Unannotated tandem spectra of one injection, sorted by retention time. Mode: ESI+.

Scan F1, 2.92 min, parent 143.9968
mass/charge & Int. \\
56.965 & 4 \\
60.958 & 6 \\
78.997 & 5 \\
79.018 & 6 \\
84.960 & 100 \\
97.008 & 31 \\
102.013 & 5 \\
102.970 & 28 \\
120.023 & 76 \\
120.981 & 10 \\
122.019 & 96 \\

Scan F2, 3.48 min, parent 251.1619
mass/charge & Int. \\
54.049 & 3 \\
108.132 & 4 \\
229.074 & 8 \\
247.086 & 5 \\
251.161 & 100 \\

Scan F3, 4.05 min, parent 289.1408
mass/charge & Int. \\
79.870 & 3 \\
85.001 & 3 \\
90.977 & 29 \\
107.880 & 4 \\
160.021 & 18 \\
173.117 & 4 \\
200.097 & 4 \\
213.047 & 16 \\
219.001 & 4 \\
220.933 & 5 \\
224.896 & 4 \\
225.998 & 4 \\
242.907 & 9 \\
289.141 & 100 \\

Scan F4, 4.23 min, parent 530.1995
mass/charge & Int. \\
151.883 & 5 \\
154.932 & 8 \\
172.942 & 26 \\
190.953 & 25 \\
195.958 & 28 \\
213.969 & 29 \\
214.914 & 5 \\
284.056 & 5 \\
292.960 & 5 \\
363.182 & 7 \\
407.118 & 7 \\
425.130 & 25 \\
443.141 & 100 \\
508.610 & 6 \\
524.160 & 5 \\

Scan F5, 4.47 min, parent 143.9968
mass/charge & Int. \\
60.958 & 10 \\
62.929 & 8 \\
70.013 & 3 \\
79.018 & 15 \\
84.960 & 55 \\
88.023 & 17 \\
97.008 & 21 \\
102.970 & 16 \\
120.023 & 41 \\
120.981 & 5 \\
121.966 & 35 \\
122.019 & 100 \\

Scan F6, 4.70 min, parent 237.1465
mass/charge & Int. \\
119.086 & 3 \\
178.123 & 100 \\
181.085 & 5 \\
191.144 & 4 \\
195.139 & 9 \\
237.147 & 49 \\

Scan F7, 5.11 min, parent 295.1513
mass/charge & Int. \\
90.977 & 7 \\
165.951 & 5 \\
198.915 & 5 \\
248.904 & 5 \\
251.266 & 6 \\
277.215 & 9 \\
295.151 & 100 \\

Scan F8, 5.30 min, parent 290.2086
mass/charge & Int. \\
79.995 & 6 \\
290.208 & 100 \\

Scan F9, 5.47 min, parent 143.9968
mass/charge & Int. \\
56.965 & 10 \\
60.958 & 9 \\
62.929 & 18 \\
70.013 & 11 \\
79.018 & 96 \\
84.960 & 60 \\
88.023 & 63 \\
97.007 & 10 \\
102.970 & 15 \\
103.955 & 7 \\
120.024 & 14 \\
120.965 & 8 \\
121.966 & 100 \\
122.019 & 58 \\

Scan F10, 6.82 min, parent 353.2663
mass/charge & Int. \\
51.048 & 2 \\
63.982 & 3 \\
110.107 & 3 \\
230.139 & 13 \\
249.861 & 3 \\
297.253 & 3 \\
310.982 & 3 \\
322.995 & 3 \\
353.266 & 100 \\

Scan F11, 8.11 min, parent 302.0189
mass/charge & Int. \\
55.028 & 4 \\
70.065 & 27 \\
71.929 & 5 \\
72.937 & 5 \\
99.092 & 5 \\
112.099 & 100 \\
157.006 & 5 \\
169.122 & 4 \\
248.914 & 5 \\
302.018 & 18 \\

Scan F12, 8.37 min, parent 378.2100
mass/charge & Int. \\
74.071 & 4 \\
106.959 & 4 \\
333.150 & 9 \\
335.165 & 64 \\
337.182 & 100 \\
338.183 & 9 \\
353.176 & 6 \\
355.193 & 96 \\
356.194 & 15 \\

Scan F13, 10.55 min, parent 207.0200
mass/charge & Int. \\
115.964 & 100 \\
116.972 & 6 \\
133.975 & 32 \\
165.991 & 6 \\
184.001 & 11 \\

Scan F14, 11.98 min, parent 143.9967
mass/charge & Int. \\
56.965 & 15 \\
60.958 & 8 \\
61.928 & 4 \\
62.929 & 14 \\
70.013 & 12 \\
79.018 & 100 \\
84.960 & 61 \\
88.023 & 67 \\
97.008 & 5 \\
102.970 & 15 \\
103.955 & 7 \\
120.024 & 7 \\
120.965 & 19 \\
120.981 & 6 \\
121.966 & 70 \\
122.019 & 27 \\

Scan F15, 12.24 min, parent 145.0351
mass/charge & Int. \\
62.929 & 6 \\
84.960 & 12 \\
97.008 & 10 \\
121.966 & 32 \\
122.019 & 100 \\

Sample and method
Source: Homo sapiens
Mass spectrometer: Q Exactive
Preparation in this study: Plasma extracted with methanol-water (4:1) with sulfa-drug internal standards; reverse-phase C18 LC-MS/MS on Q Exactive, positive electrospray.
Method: C18 positive mode Q Exactive
Time: Visit2
Material: blood plasma
Clinical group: sleep deprivation
Sampling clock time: 11:15
Extract: methanol-water (4:1)
Study: ONR Primary - Human-Plasma
Tags: GNPS, metabolomics, sleep, humans
